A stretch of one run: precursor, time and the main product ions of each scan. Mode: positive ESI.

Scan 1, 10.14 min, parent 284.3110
88.0761	100
102.0921	73
116.1078	45
142.9500	33
268.9759	67

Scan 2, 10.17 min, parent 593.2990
73.0473	7
133.0873	8
221.0843	19
267.0004	13
281.0539	23
282.0516	10
309.3238	15
310.3163	21
327.3371	25
355.0704	100
356.0731	40
357.0713	18
357.1436	14
400.9869	12
533.2552	88
534.2579	29
553.3572	10
579.4802	9

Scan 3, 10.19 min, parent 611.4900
147.0657	6
221.0845	32
222.0852	19
223.0797	9
259.2083	6
281.0497	23
282.0517	14
283.0499	10
333.2437	5
335.2592	13
355.0697	99
356.0715	100
357.0670	73
358.0684	16
415.0386	9
416.0385	6
513.1049	8
593.4633	7

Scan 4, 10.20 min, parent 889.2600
147.0670	10
207.0346	10
221.0844	37
281.0519	35
283.0506	8
295.1037	9
341.0183	32
342.0199	11
355.0705	90
356.0706	31
357.0683	16
429.0889	100
430.0887	47
431.0898	25
432.0844	8
773.4158	9
853.4735	14
871.4726	8

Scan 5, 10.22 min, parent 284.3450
142.9501	100
164.9309	76
240.2338	100
267.0008	91
268.9779	83

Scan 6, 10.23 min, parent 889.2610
147.0661	10
207.0323	9
221.0853	37
281.0518	30
282.0512	9
295.1047	14
341.0181	33
342.0204	13
355.0698	87
356.0705	30
357.0686	18
429.0894	100
430.0883	39
431.0873	27
773.4124	10
853.4719	16
854.4739	8
871.4830	13

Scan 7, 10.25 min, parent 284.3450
142.9499	67
164.9290	100
191.9857	61
240.2320	88
268.9815	72

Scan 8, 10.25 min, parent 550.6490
133.0876	20
313.1819	100
357.1437	33
371.1634	39
509.3436	17
509.3850	31
537.4366	21

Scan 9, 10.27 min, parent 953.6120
952.5626	1
952.6630	1
953.4694	1
953.5799	100
953.6761	6

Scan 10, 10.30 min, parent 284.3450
142.9510	96
164.9337	88
240.2312	100
268.9810	99

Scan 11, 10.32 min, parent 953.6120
952.5583	2
952.6707	1
953.5796	100
953.6763	8

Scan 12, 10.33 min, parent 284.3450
164.9326	60
240.2325	52
268.9799	100

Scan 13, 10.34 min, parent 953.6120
952.5543	2
952.6547	1
953.5806	100
953.6765	8
953.8696	1

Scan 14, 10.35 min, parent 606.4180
221.0847	19
281.0525	12
355.0705	100
371.1630	10
400.9811	5
415.0352	8

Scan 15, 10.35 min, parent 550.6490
89.0613	11
133.0872	14
144.0772	13
166.0912	9
177.1114	9
313.1818	100
314.1844	10
357.1486	13
371.1635	9

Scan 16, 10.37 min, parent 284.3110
283.2643	1
284.2966	100
284.3358	18

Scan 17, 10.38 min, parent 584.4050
133.0863	81
142.9478	100
367.1868	78
388.8781	89
540.8533	85
541.3097	70
545.4783	89
547.4783	91
567.4625	99

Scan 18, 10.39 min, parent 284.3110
268.9801	100

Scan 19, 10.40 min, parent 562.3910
282.2832	8
385.1754	11
523.3419	100
524.3430	40
525.3532	20

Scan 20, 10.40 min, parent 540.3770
539.4122	1
540.3557	100
540.4225	3
540.5449	1
540.8575	58

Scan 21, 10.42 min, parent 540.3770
539.3393	1
539.3872	1
540.3561	100
540.4246	3
540.5547	1
540.8571	60

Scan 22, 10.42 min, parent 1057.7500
1057.6149	1
1057.7231	100
1057.8356	1

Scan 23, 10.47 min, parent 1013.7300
390.0686	100

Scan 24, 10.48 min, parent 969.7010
969.5758	1
969.6678	100
969.7635	2

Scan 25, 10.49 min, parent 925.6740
371.1015	100

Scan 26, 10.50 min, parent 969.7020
968.6318	1
969.5088	1
969.6684	100
969.7868	1

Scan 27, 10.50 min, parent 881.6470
881.5318	1
881.6165	100
881.7050	3

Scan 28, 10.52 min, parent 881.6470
881.5312	1
881.6159	100
881.7073	3

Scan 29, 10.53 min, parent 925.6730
355.0672	57
371.0996	100
372.1023	74
429.0923	50
430.0881	51

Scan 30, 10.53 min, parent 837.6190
837.5027	1
837.5901	100
837.6766	3

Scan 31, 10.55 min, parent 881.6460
880.6298	1
881.5261	1
881.6157	100
881.7031	3

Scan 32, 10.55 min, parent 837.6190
837.5042	1
837.5901	100
837.6801	3

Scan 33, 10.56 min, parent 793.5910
792.5609	1
793.4814	1
793.5638	100
793.6462	3

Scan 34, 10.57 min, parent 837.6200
837.5036	1
837.5895	100
837.6764	3

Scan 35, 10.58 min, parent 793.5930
793.4825	1
793.5641	100
793.6494	3

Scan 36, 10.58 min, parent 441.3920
156.1388	17
189.1642	18
207.1745	100
208.1783	14
219.1752	92
220.1790	17
341.0175	14
399.2130	7
422.3499	5
423.3617	9

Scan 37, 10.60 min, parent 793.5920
793.4762	1
793.5638	100
793.6501	3

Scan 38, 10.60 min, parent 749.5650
749.4531	1
749.5396	100
749.6226	3

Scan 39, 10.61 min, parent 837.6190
613.4828	100

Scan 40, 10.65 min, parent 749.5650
748.5370	1
749.4229	1
749.4567	1
749.5388	100
749.6205	3

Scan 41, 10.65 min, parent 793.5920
184.0752	83
778.5369	100

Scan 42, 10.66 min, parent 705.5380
705.3199	1
705.4382	1
705.5122	100
705.5908	3

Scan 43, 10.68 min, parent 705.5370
663.4535	100

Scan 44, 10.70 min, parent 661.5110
551.3293	61
607.3894	100
608.3990	37

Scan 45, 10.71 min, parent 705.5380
607.3890	67
663.4576	100
664.4561	54

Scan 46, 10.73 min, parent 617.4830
616.1434	1
616.5839	1
617.1346	5
617.4595	100
617.5334	2

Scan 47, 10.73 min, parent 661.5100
495.2675	16
551.3290	61
552.3313	19
607.3903	100
608.3909	34

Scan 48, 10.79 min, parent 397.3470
83.0862	5
101.0977	10
143.0128	5
199.0737	35
299.1633	22
311.2935	5
341.0208	4
357.1470	100
358.1515	20

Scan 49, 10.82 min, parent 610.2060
221.0849	23
222.0859	5
266.9989	4
281.0512	19
282.0522	5
355.0702	100
356.0707	35
357.0687	20
358.0676	4
400.9854	4
415.0364	7

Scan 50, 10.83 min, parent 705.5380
551.3281	28
552.3302	18
607.3870	65
608.3943	29
663.4531	100
664.4604	41
673.4732	16

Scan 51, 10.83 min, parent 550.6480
85.1016	17
89.0610	89
133.0868	100
177.1140	36
283.1770	17
313.1823	79
327.2025	20
371.1623	23
385.1792	25
495.2608	14
509.4772	16
511.3810	19
511.4818	14
534.9753	18

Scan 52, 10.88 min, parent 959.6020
958.5543	1
958.7380	1
959.5690	100
959.6667	2
959.7298	2
959.7864	1

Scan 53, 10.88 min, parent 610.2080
221.0850	22
222.0858	5
281.0516	17
282.0531	4
355.0706	100
356.0710	35
357.0692	21
358.0695	5
371.1006	4
400.9838	5
415.0369	8
489.0570	4

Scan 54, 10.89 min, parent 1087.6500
1086.7235	1
1086.7675	1
1087.3240	1
1087.5066	1
1087.6145	100
1087.7401	3
1087.8086	2

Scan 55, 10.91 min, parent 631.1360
133.0881	49
283.2621	87
371.1681	91
428.3615	49
577.3110	50
589.5055	58
591.4047	100

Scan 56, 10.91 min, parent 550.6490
83.0863	22
89.0610	79
133.0861	100
177.1140	44
312.2996	28
313.1844	81
327.1992	26
371.1576	39
385.1774	54
471.3669	30
495.2677	31
509.5458	25
511.4037	22
513.4139	24

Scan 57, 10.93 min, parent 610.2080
221.0854	24
222.0863	5
281.0518	17
282.0518	5
355.0706	100
356.0713	35
357.0682	22
358.0683	5
371.1031	4
415.0359	7
489.0564	4

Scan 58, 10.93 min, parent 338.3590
256.2642	100
257.2666	20

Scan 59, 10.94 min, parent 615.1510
89.0609	19
133.0869	28
283.2611	18
291.2339	21
356.0634	23
357.0694	100
357.1466	37
358.0659	65
359.0675	62

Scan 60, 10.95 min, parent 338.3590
256.2638	100
257.2672	19

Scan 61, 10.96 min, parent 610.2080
221.0851	23
222.0864	5
281.0515	19
282.0516	5
355.0706	100
356.0707	33
357.0687	22
358.0689	4
415.0364	7

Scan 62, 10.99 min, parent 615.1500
133.0873	12
221.0851	16
222.0882	12
223.0840	14
283.0456	24
283.2654	10
284.0486	10
355.0681	36
356.0696	29
357.0677	100
357.1490	12
358.0697	74
359.0658	79
360.0635	20
577.4244	10
601.4281	10

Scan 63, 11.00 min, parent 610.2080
221.0851	24
222.0852	5
266.9981	4
281.0516	17
282.0528	5
355.0703	100
356.0707	36
357.0681	22
358.0678	5
371.1014	5
400.9831	4
415.0365	7

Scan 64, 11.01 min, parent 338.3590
256.2641	100
257.2672	20
298.3087	5

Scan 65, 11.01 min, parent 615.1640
221.0845	16
223.0850	17
283.0470	21
283.2607	15
341.3044	18
355.0745	21
356.0699	38
357.0686	100
358.0667	83
359.0663	87
360.0637	20

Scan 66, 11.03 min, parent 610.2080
221.0844	25
222.0861	5
281.0511	18
282.0518	5
355.0706	100
356.0714	36
357.0687	22
358.0677	5
415.0368	7
489.0558	4

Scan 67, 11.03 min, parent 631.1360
283.2644	81
371.1641	74
503.2430	100
589.5046	72
629.5369	69

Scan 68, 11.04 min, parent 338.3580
256.2641	100
257.2670	17
281.0522	5
298.3093	6

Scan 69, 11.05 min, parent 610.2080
221.0847	25
222.0853	5
281.0514	18
282.0517	5
355.0703	100
356.0703	36
357.0673	22
358.0680	5
400.9849	4
415.0368	8

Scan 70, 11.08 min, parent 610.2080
221.0850	22
222.0859	5
281.0514	18
282.0524	5
355.0707	100
356.0710	33
357.0685	21
358.0693	4
371.1012	4
415.0378	7

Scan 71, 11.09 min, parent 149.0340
65.0376	36
67.0296	100
69.0727	37
78.9999	45
79.0542	50
79.9989	31
88.0034	55
91.0552	52
93.0338	67
105.9529	82
106.9566	97
107.0503	51
107.0870	39
110.0136	40
115.9654	79
123.0800	57
124.9639	37
133.0244	45

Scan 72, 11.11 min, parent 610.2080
221.0849	23
222.0859	5
281.0509	17
282.0525	4
355.0704	100
356.0712	35
357.0686	22
358.0681	5
371.1018	4
400.9846	4
415.0370	7
489.0547	4

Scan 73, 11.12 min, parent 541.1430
540.5359	1
541.0592	1
541.1218	100
541.1905	2
541.3793	1
541.4388	1

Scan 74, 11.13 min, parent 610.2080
221.0851	24
222.0854	5
281.0516	18
282.0526	5
355.0709	100
356.0712	37
357.0686	23
358.0685	5
371.1016	4
400.9851	4
415.0370	7
489.0558	4

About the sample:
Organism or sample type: Camellia sinensis
Material: green tea
Data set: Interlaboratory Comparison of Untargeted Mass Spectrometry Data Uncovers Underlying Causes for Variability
